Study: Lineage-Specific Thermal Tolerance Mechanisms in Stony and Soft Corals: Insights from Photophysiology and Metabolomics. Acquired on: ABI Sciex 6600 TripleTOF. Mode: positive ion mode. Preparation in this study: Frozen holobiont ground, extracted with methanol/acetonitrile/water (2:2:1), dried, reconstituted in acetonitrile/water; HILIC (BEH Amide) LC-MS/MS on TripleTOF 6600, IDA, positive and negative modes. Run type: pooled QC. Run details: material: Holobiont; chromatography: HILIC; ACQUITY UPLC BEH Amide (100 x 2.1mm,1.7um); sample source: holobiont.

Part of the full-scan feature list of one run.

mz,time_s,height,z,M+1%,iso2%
405.150,286,2.2e6,-,-,-
115.087,287,6.9e6,-,-,-
221.124,287,3.7e6,-,-,-
177.066,287,2.5e6,-,-,-
184.058,287,2.0e6,-,-,-
126.077,288,4.5e6,-,-,-
163.098,288,2.1e6,-,-,-
144.066,288,1.6e6,-,-,-
163.073,288,1.1e6,-,-,-
97.076,288,3.9e6,-,-,-
204.123,288,3.4e6,-,-,-
220.129,288,2.2e6,-,-,-
192.123,288,1.7e6,-,-,-
169.061,288,1.2e6,-,-,-
148.097,289,4.4e6,-,-,-
219.145,289,3.2e6,-,-,-
156.032,290,2.2e6,-,-,-
155.129,290,1.9e6,-,-,-
201.123,290,1.4e6,-,-,-
160.085,290,1.3e7,-,-,-
190.107,290,4.7e6,-,-,-
160.126,291,2.4e6,-,-,-
242.161,291,1.9e6,-,-,-
500.245,292,7.9e6,1,42,-
343.174,292,4.9e6,-,-,-
516.223,292,4.2e6,-,-,-
242.087,293,9.9e6,1,20,-
576.793,293,7.4e6,2,48,-
409.716,293,6.2e6,-,-,-
299.091,293,6.1e6,-,-,-
429.154,293,4.0e6,-,-,-
276.075,293,3.8e6,-,-,-
260.098,293,3.7e6,-,-,-
75.054,293,1.8e6,-,-,-
417.154,294,1.2e7,1,20,-
401.177,294,9.4e6,-,-,-
102.055,294,9.1e6,-,-,-
497.249,294,7.9e6,2,43,-
417.705,294,7.4e6,2,39,-
283.114,294,3.7e6,-,-,-
250.626,294,1.2e7,2,34,-
182.074,294,2.1e6,-,-,-
79.797,294,2.0e6,-,-,-
659.346,294,1.9e6,-,-,-
86.060,294,1.2e6,-,-,-
333.202,295,1.0e7,-,-,-
264.200,295,2.8e6,-,-,-
357.142,296,1.1e7,-,-,-
355.183,296,3.7e6,-,-,-
303.192,296,2.9e6,-,-,-
159.992,296,2.4e6,-,-,-
143.036,296,1.4e6,-,-,-
163.104,297,3.8e6,-,-,-
112.076,297,3.1e6,-,-,-
158.081,297,3.0e6,-,-,-
96.081,297,2.1e6,-,-,-
183.061,298,2.0e6,-,-,-
126.022,298,1.1e6,-,-,-
100.076,298,1.5e7,-,-,-
242.161,298,4.3e6,-,-,-
142.086,298,2.9e6,-,-,-
196.133,298,2.3e6,-,-,-
290.219,298,2.3e6,-,-,-
156.113,300,7.5e6,-,-,-
97.991,300,1.8e6,-,-,-
73.076,300,1.2e6,-,-,-
115.087,300,1.1e7,1,8,-
97.076,300,3.4e6,-,-,-
113.107,300,3.4e6,-,-,-
174.137,300,2.8e6,-,-,-
228.072,300,2.5e6,-,-,-
160.076,300,2.1e6,-,-,-
343.147,300,1.7e6,-,-,-
218.150,300,1.3e6,-,-,-
160.057,300,1.2e6,-,-,-
275.160,301,2.3e6,-,-,-
111.092,301,2.0e6,-,-,-
128.071,302,7.0e6,-,-,-
244.049,302,4.5e6,-,-,-
147.078,302,3.3e6,-,-,-
415.171,302,1.8e6,-,-,-
116.986,302,1.3e6,-,-,-
84.081,302,1.1e6,-,-,-
159.121,302,1.1e6,-,-,-
318.116,302,5.9e6,-,-,-
410.276,302,3.3e6,-,-,-
325.131,302,2.9e6,-,-,-
132.102,302,1.9e6,-,-,-
205.120,302,1.7e6,-,-,-
138.103,302,1.2e6,-,-,-
160.061,302,1.1e6,-,-,-
104.110,302,1.1e6,-,-,-
85.028,303,1.1e7,-,-,-
277.089,303,6.0e6,-,-,-
145.049,303,3.4e6,-,-,-
200.032,303,1.8e6,-,-,-
145.105,303,1.7e6,-,-,-
408.042,303,1.3e6,-,-,-
139.087,303,1.3e6,-,-,-
329.134,303,1.1e6,-,-,-
